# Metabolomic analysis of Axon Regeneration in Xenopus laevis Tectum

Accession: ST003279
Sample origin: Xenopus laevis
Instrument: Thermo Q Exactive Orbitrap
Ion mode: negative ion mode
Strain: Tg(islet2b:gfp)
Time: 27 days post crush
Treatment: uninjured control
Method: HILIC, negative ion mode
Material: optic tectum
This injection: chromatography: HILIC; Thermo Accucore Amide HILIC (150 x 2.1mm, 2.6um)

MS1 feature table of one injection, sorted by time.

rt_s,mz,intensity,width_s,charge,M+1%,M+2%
82,258.9160,6.7e3,4,-,-,-
82,332.9222,6.1e3,4,-,-,-
82,191.8546,5.8e3,4,-,-,-
82,108.9345,5.7e3,4,-,-,-
82,116.9274,5.6e3,4,-,-,-
82,228.9939,5.2e3,8,-,-,-
82,186.0014,5.1e3,4,-,-,-
82,171.8703,4.9e3,4,-,-,-
82,170.9435,4.1e3,6,-,-,-
82,130.9566,2.8e3,5,-,-,-
82,141.8672,2.2e3,5,-,-,-
82,124.9540,2.0e3,4,-,-,-
88,82.9706,3.4e4,4,-,-,-
88,177.8648,1.4e4,4,-,-,-
88,92.0058,1.0e4,4,-,-,-
88,187.8601,5.3e3,6,-,-,-
91,148.9516,7.9e3,9,-,-,-
91,173.0841,6.6e3,7,-,-,-
91,224.8025,4.3e3,5,-,-,-
93,227.7937,4.4e4,8,-,-,-
93,68.9944,3.2e4,4,-,-,-
93,180.8991,3.2e4,6,-,-,-
93,312.7315,2.9e4,4,-,-,-
93,105.9592,2.4e4,5,-,-,-
93,189.9311,2.0e4,7,-,-,-
93,194.9881,2.0e4,4,-,-,-
93,172.8672,1.9e4,6,-,-,-
93,314.7293,1.7e4,4,1,12,31
93,235.9261,1.6e4,8,-,-,-
93,310.7336,1.5e4,7,-,-,-
93,146.9378,1.3e4,7,-,-,-
93,182.8961,1.2e4,7,-,-,-
93,138.0045,1.2e4,6,-,-,-
93,186.0014,1.2e4,5,-,-,-
93,192.9285,1.1e4,7,-,-,-
93,258.9162,1.0e4,7,-,-,-
93,230.7663,9.5e3,7,-,-,-
93,181.8601,9.2e3,6,-,-,-
93,232.7640,8.7e3,5,-,-,-
93,229.7909,8.1e3,6,-,-,-
93,336.8594,6.7e3,4,-,-,-
93,179.9022,6.4e3,8,-,-,-
93,267.7483,5.3e3,5,-,-,-
93,234.7615,5.2e3,7,-,-,-
93,159.8860,4.9e3,9,-,-,-
93,269.7461,4.3e3,5,-,-,-
93,188.9326,4.2e3,6,-,-,-
93,87.7176,4.0e3,13,-,-,-
93,197.8894,3.8e3,7,-,-,-
93,250.8843,3.8e3,7,-,-,-
93,194.9238,2.8e3,7,-,-,-
93,306.7726,2.6e3,9,-,-,-
93,87.7202,2.2e3,5,-,-,-
93,238.9317,2.0e3,8,-,-,-
94,307.9610,4.3e4,5,1,11,35
94,219.0966,4.1e4,10,1,6,-
94,167.8360,4.1e4,23,-,-,-
94,177.8648,4.1e4,6,-,-,-
94,186.1031,3.6e4,6,-,-,-
94,164.0040,3.5e4,4,-,-,-
94,169.8328,3.5e4,29,-,-,-
94,93.0067,3.4e4,4,-,-,-
94,128.9586,3.2e4,4,-,-,-
94,159.8686,3.2e4,5,-,-,-
94,189.8576,2.9e4,6,-,-,-
94,144.8939,2.7e4,5,-,-,-
94,170.8702,2.5e4,5,-,-,-
94,190.9999,2.3e4,6,-,-,-
94,179.8617,2.2e4,7,-,-,-
94,125.8992,2.1e4,5,-,-,-
94,244.8069,2.0e4,5,-,-,-
94,248.9606,1.8e4,5,-,-,-
94,246.8051,1.7e4,5,-,-,-
94,125.8980,1.7e4,5,-,-,-
94,82.9529,1.6e4,4,-,-,-
94,178.8149,1.6e4,6,-,-,-
94,171.8313,1.5e4,6,-,-,-
94,144.8927,1.3e4,9,-,-,-
94,152.9246,1.2e4,6,-,-,-
94,118.0135,1.2e4,4,-,-,-
94,176.8167,1.2e4,8,-,-,-
94,325.1846,1.0e4,10,-,-,-
94,262.9762,1.0e4,49,-,-,-
94,316.9482,9.5e3,7,-,-,-
94,129.9748,9.0e3,4,-,-,-
94,100.9038,8.8e3,7,-,-,-
94,139.8960,8.3e3,5,-,-,-
94,248.8872,7.7e3,8,-,-,-
94,108.9345,7.7e3,7,-,-,-
94,146.8910,7.6e3,6,-,-,-
94,210.8837,7.2e3,6,-,-,-
94,127.8963,6.7e3,5,-,-,-
94,231.8292,6.6e3,5,-,-,-
94,311.1691,6.1e3,6,-,-,-
94,180.8774,5.9e3,5,-,-,-
94,173.8283,5.8e3,7,-,-,-
94,100.9027,4.9e3,7,-,-,-
94,92.9268,4.7e3,5,-,-,-
94,384.9359,4.5e3,6,-,-,-
94,339.2002,4.2e3,12,-,-,-
94,189.8918,4.2e3,5,-,-,-
94,146.9074,4.1e3,7,-,-,-
94,238.8583,3.9e3,6,-,-,-
94,265.1482,3.7e3,5,-,-,-
94,237.7954,3.1e3,4,-,-,-
94,110.9327,2.9e3,6,-,-,-
94,118.9297,2.7e3,3,-,-,-
94,87.7159,2.5e3,20,-,-,-
94,131.0351,2.4e3,8,-,-,-
94,311.9560,2.0e3,7,-,-,-
94,240.8555,1.8e3,4,-,-,-
95,144.9909,2.6e4,32,-,-,-
95,220.8140,1.3e4,22,-,-,-
95,218.8169,1.1e4,5,-,-,-
95,181.8603,1.1e4,6,-,-,-
95,172.0830,1.0e4,12,-,-,-
95,200.8714,7.5e3,8,-,-,-
95,209.0613,7.0e3,6,-,-,-
95,180.9887,6.4e3,21,-,-,-
95,165.9022,5.7e3,22,-,-,-
95,94.9239,5.4e3,7,-,-,-
95,252.1088,5.3e3,14,-,-,-
95,121.9120,5.1e3,16,-,-,-
95,239.7603,5.0e3,19,-,-,-
95,180.8118,4.1e3,12,-,-,-
95,154.9228,4.0e3,12,-,-,-
95,183.8572,2.9e3,6,-,-,-
95,498.2800,2.7e3,15,-,-,-
95,408.1794,2.6e3,21,-,-,-
95,438.2434,2.2e3,10,-,-,-
95,512.2956,2.0e3,9,-,-,-
96,258.9849,2.2e4,21,-,-,-
96,171.8298,6.2e3,8,-,-,-
96,245.8529,3.3e3,28,-,-,-
96,506.7080,3.1e3,14,-,-,-
96,140.0044,2.9e3,30,-,-,-
97,168.9886,3.6e4,17,1,6,-
97,312.9732,7.2e3,16,-,-,-
97,202.8695,3.2e3,6,-,-,-
97,789.4344,2.4e3,14,-,-,-
97,165.0073,2.2e3,24,-,-,-
97,192.8397,2.2e3,7,-,-,-
97,468.0780,1.7e3,8,-,-,-
98,169.8344,6.7e3,9,-,-,-
98,210.9002,3.5e3,9,-,-,-
98,144.0558,2.5e3,8,-,-,-
98,248.9733,2.1e3,14,-,-,-
99,391.1893,3.8e4,15,1,21,-
99,68.9944,3.8e4,8,-,-,-
99,191.0000,3.3e4,15,-,-,-
99,138.0046,3.1e4,15,-,-,-
99,173.0844,2.8e4,9,1,14,-
99,178.8798,2.2e4,16,-,-,-
99,328.1282,1.9e4,19,-,-,-
99,250.1117,1.6e4,15,1,14,-
99,345.1836,1.6e4,15,1,30,-
99,594.3226,1.3e4,17,-,-,-
99,180.8780,1.1e4,14,-,-,-
99,135.0190,1.0e4,16,-,-,-
99,224.0771,5.3e3,9,-,-,-
99,182.9880,4.6e3,14,-,-,-
99,433.2361,4.2e3,10,-,-,-
99,318.0873,3.6e3,12,-,-,-
99,117.0196,3.5e3,8,-,-,-
99,132.0193,1.5e3,13,-,-,-
100,209.8334,3.8e4,4,-,-,-
100,135.9700,3.7e4,7,-,-,-
100,158.8459,3.6e4,14,-,-,-
100,159.8686,3.4e4,4,-,-,-
100,439.6845,2.4e4,6,-,-,-
100,316.9481,2.3e4,4,-,-,-
100,256.0496,2.1e4,12,-,-,-
100,107.9927,2.0e4,4,-,-,-
100,231.0709,1.9e4,5,-,-,-
100,206.0125,1.9e4,10,-,-,-
100,441.6817,1.8e4,7,-,-,-
100,118.0036,1.8e4,29,-,-,-
100,129.9748,1.8e4,4,-,-,-
100,231.9315,1.8e4,4,-,-,-
100,222.0801,1.7e4,9,-,-,-
100,236.0959,1.7e4,9,-,-,-
100,300.0968,1.6e4,16,-,-,-
100,156.0559,1.4e4,4,-,-,-
100,196.9465,1.4e4,5,-,-,-
100,224.8033,1.4e4,16,-,-,-
100,264.9346,1.3e4,5,-,-,-
100,116.9274,1.3e4,5,-,-,-
100,443.6787,1.2e4,5,-,-,-
100,314.1125,1.2e4,13,-,-,-
100,260.1407,1.1e4,9,-,-,-
100,232.1090,1.1e4,12,-,-,-
100,119.9459,1.1e4,5,-,-,-
100,437.6876,1.1e4,4,-,-,-
100,121.0033,1.0e4,16,-,-,-
100,253.8269,1.0e4,6,-,-,-
100,332.9223,9.9e3,6,-,-,-
100,170.9435,9.8e3,7,-,-,-
100,241.7579,9.5e3,8,-,-,-
100,190.0036,9.2e3,19,-,-,-
100,159.8444,9.2e3,5,-,-,-
100,256.8219,9.1e3,7,-,-,-
100,384.9358,8.4e3,5,-,-,-
100,203.8440,8.2e3,4,-,-,-
100,258.8192,7.6e3,7,-,-,-
100,246.1248,7.4e3,12,-,-,-
100,277.1307,7.3e3,5,-,-,-
100,118.9297,7.2e3,12,-,-,-
100,467.7158,7.2e3,5,-,-,-
100,321.1030,6.7e3,10,-,-,-
100,258.0467,6.3e3,14,-,-,-
100,423.2075,6.3e3,6,-,-,-
100,265.8512,6.3e3,13,-,-,-
100,445.6756,6.1e3,6,-,-,-
100,144.9225,6.1e3,4,-,-,-
100,245.9473,6.0e3,5,-,-,-
100,469.7131,6.0e3,7,-,-,-
100,288.0880,6.0e3,6,-,-,-
100,177.8441,5.7e3,5,-,-,-
100,161.8490,5.6e3,12,-,-,-
100,126.9040,5.6e3,4,-,-,-
100,146.9650,5.5e3,9,-,-,-
100,221.9026,5.0e3,4,-,-,-
100,264.1356,4.9e3,5,-,-,-
100,117.0182,4.9e3,9,-,-,-
100,238.0930,4.8e3,7,-,-,-
100,400.9098,4.6e3,12,-,-,-
100,263.1152,4.6e3,16,-,-,-
100,115.0026,4.5e3,6,-,-,-
100,131.0353,4.4e3,6,-,-,-
100,243.7553,4.3e3,15,-,-,-
100,452.9233,4.1e3,13,-,-,-
100,287.1515,4.1e3,5,-,-,-
100,254.0123,4.1e3,15,-,-,-
100,219.0904,3.9e3,13,-,-,-
100,222.8110,3.8e3,10,-,-,-
100,249.9422,3.8e3,5,-,-,-
100,183.9196,3.4e3,7,-,-,-
100,267.9531,3.4e3,21,-,-,-
100,297.1533,3.4e3,17,-,-,-
100,157.8622,3.3e3,15,-,-,-
100,252.0143,3.0e3,9,-,-,-
100,211.8305,2.9e3,21,-,-,-
100,130.9915,2.9e3,21,-,-,-
100,116.0243,2.7e3,7,-,-,-
100,87.7141,2.3e3,46,-,-,-
100,150.0022,2.1e3,9,-,-,-
100,332.1232,1.9e3,9,-,-,-
101,87.7146,2.1e3,18,-,-,-
102,87.7139,2.1e3,26,-,-,-
102,118.9914,2.0e3,16,-,-,-
103,279.0560,4.0e3,15,-,-,-
103,189.8916,2.5e3,13,-,-,-
104,177.8648,2.8e4,8,-,-,-
104,159.8686,2.7e4,4,-,-,-
105,170.8701,3.3e4,10,-,-,-
105,68.9944,3.2e4,9,-,-,-
105,180.8990,2.9e4,5,-,-,-
105,112.9866,1.1e4,8,-,-,-
105,196.9465,7.3e3,8,-,-,-
105,226.8014,6.6e3,6,-,-,-
105,306.9668,6.3e3,5,-,-,-
105,171.8703,5.7e3,16,-,-,-
105,185.8651,5.5e3,15,-,-,-
105,128.9319,4.8e3,15,-,-,-
105,288.0882,4.6e3,5,-,-,-
105,162.8417,3.6e3,8,-,-,-
105,156.8766,3.5e3,12,-,-,-
105,236.0806,3.4e3,24,-,-,-
105,197.8893,3.2e3,18,-,-,-
105,181.8993,3.1e3,20,-,-,-
105,125.8719,2.9e3,8,-,-,-
105,309.0667,2.8e3,12,-,-,-
105,87.7176,2.8e3,25,-,-,-
105,107.9551,2.8e3,14,-,-,-
105,202.8687,2.7e3,6,-,-,-
105,156.8725,2.3e3,14,-,-,-
105,301.1001,2.2e3,13,-,-,-
105,168.8748,2.2e3,7,-,-,-
105,224.8267,2.1e3,13,-,-,-
105,419.0846,2.0e3,9,-,-,-
105,316.8013,2.0e3,6,-,-,-
105,164.8384,2.0e3,15,-,-,-
105,395.1760,1.9e3,26,-,-,-
105,432.0967,1.8e3,12,-,-,-
106,345.9827,2.0e3,40,-,-,-
107,180.9725,3.0e4,8,-,-,-
107,107.9927,2.6e4,18,-,-,-
107,189.9310,1.2e4,9,-,-,-
107,118.0135,5.8e3,8,-,-,-
107,332.9223,4.7e3,6,-,-,-
107,238.8582,3.8e3,12,-,-,-
107,199.7993,3.3e3,14,-,-,-
107,238.9316,2.9e3,7,-,-,-
107,174.8643,2.8e3,9,-,-,-
107,182.8995,2.4e3,8,-,-,-
107,326.8304,1.9e3,14,-,-,-
107,789.4201,1.7e3,8,-,-,-
109,316.9481,1.0e4,7,-,-,-
109,146.9377,9.7e3,10,-,-,-
109,264.9347,6.7e3,6,-,-,-
109,179.9022,5.8e3,10,-,-,-
109,194.9238,2.3e3,32,-,-,-
109,207.9182,2.2e3,7,-,-,-
109,240.8553,2.1e3,20,-,-,-
109,160.8377,2.0e3,16,-,-,-
109,183.8572,1.5e3,7,-,-,-
110,255.8818,2.0e3,25,-,-,-
111,142.8957,3.7e4,15,-,-,-
111,132.8642,9.8e3,10,-,-,-
111,98.9056,8.8e3,26,-,-,-
111,181.8603,7.7e3,17,-,-,-
111,197.8025,7.2e3,5,-,-,-
111,169.8733,6.0e3,16,-,-,-
111,214.8796,4.2e3,15,-,-,-
111,132.8630,3.1e3,6,-,-,-
111,141.8942,2.8e3,14,-,-,-
111,141.8671,2.3e3,29,-,-,-
111,212.8345,2.2e3,7,-,-,-
111,348.0105,1.8e3,8,-,-,-
111,508.7050,1.8e3,7,-,-,-
111,162.8653,1.6e3,9,-,-,-
112,158.8700,7.8e3,14,-,-,-
112,196.8522,3.6e3,10,-,-,-
113,247.8902,2.0e3,16,-,-,-
113,187.8624,1.8e3,8,-,-,-
116,164.0041,4.0e4,15,-,-,-
116,68.9944,3.5e4,7,-,-,-
116,186.1031,3.4e4,15,1,14,-
116,142.8957,3.0e4,7,-,-,-
116,159.8686,3.0e4,15,-,-,-
116,196.8109,2.1e4,7,-,-,-
116,194.9881,2.0e4,7,-,-,-
116,173.0844,1.9e4,8,-,-,-
116,180.8990,1.8e4,5,-,-,-
116,172.0916,9.9e3,6,-,-,-
116,189.9311,8.6e3,5,-,-,-
116,186.0014,8.5e3,5,-,-,-
116,129.9748,8.0e3,4,-,-,-
116,156.0558,7.9e3,8,-,-,-
116,182.8961,6.9e3,5,-,-,-
116,159.8444,6.5e3,5,-,-,-
116,248.8871,6.3e3,19,-,-,-
116,191.8546,5.7e3,4,-,-,-
116,384.9359,5.0e3,4,-,-,-
116,87.7153,2.8e3,7,-,-,-
116,124.9540,2.2e3,16,-,-,-
117,259.8164,1.4e4,6,-,-,-
117,172.0910,9.2e3,18,-,-,-
117,197.8026,7.7e3,6,-,-,-
117,180.8116,5.0e3,4,-,-,-
117,445.6755,3.4e3,7,-,-,-
117,288.0872,2.4e3,9,-,-,-
117,218.9865,2.0e3,8,-,-,-
117,251.1151,1.8e3,6,-,-,-
117,409.1918,1.7e3,9,-,-,-
117,332.1233,1.7e3,17,-,-,-
117,227.8942,1.5e3,10,-,-,-
119,158.8699,9.4e3,4,-,-,-
119,94.0034,2.7e3,46,-,-,-
119,202.8694,2.4e3,4,-,-,-
119,141.8933,2.4e3,24,-,-,-
119,112.9965,2.1e3,32,-,-,-
119,239.7932,1.9e3,17,-,-,-
123,167.8359,3.4e4,17,-,-,-
123,68.9944,3.1e4,6,-,-,-
123,107.9927,1.6e4,6,-,-,-
123,112.9823,1.3e4,9,-,-,-
123,183.8572,2.5e3,29,-,-,-
123,189.8921,2.1e3,20,-,-,-
123,198.8505,2.0e3,25,-,-,-
123,484.2645,1.8e3,5,-,-,-
124,181.8603,6.9e3,10,-,-,-
125,159.8679,1.2e4,5,-,-,-
125,224.9826,1.1e4,20,-,-,-
125,84.9894,9.9e3,17,-,-,-
126,148.9516,8.8e3,8,-,-,-
127,144.9909,2.7e4,5,-,-,-
128,307.9609,4.4e4,12,-,-,-
128,186.1031,4.3e4,15,-,-,-
128,128.9586,4.1e4,4,-,-,-
128,159.8686,4.1e4,9,-,-,-
128,68.9944,4.0e4,9,-,-,-
128,158.8459,3.4e4,10,-,-,-
128,248.9606,3.3e4,4,-,-,-
128,178.8148,2.3e4,4,-,-,-
128,172.8672,2.2e4,4,-,-,-
128,441.6815,2.2e4,10,-,-,-
128,138.0046,2.1e4,4,-,-,-
128,316.9482,1.9e4,4,-,-,-
128,259.8164,1.7e4,4,-,-,-
128,224.8033,1.7e4,7,-,-,-
128,231.9315,1.7e4,4,-,-,-
128,82.9529,1.7e4,9,-,-,-
128,166.8324,1.5e4,10,-,-,-
128,172.0916,1.5e4,8,-,-,-
128,176.8167,1.5e4,10,-,-,-
128,112.9824,1.5e4,14,-,-,-
128,129.9748,1.4e4,4,-,-,-
128,172.0833,1.4e4,10,-,-,-
128,146.9378,1.3e4,4,-,-,-
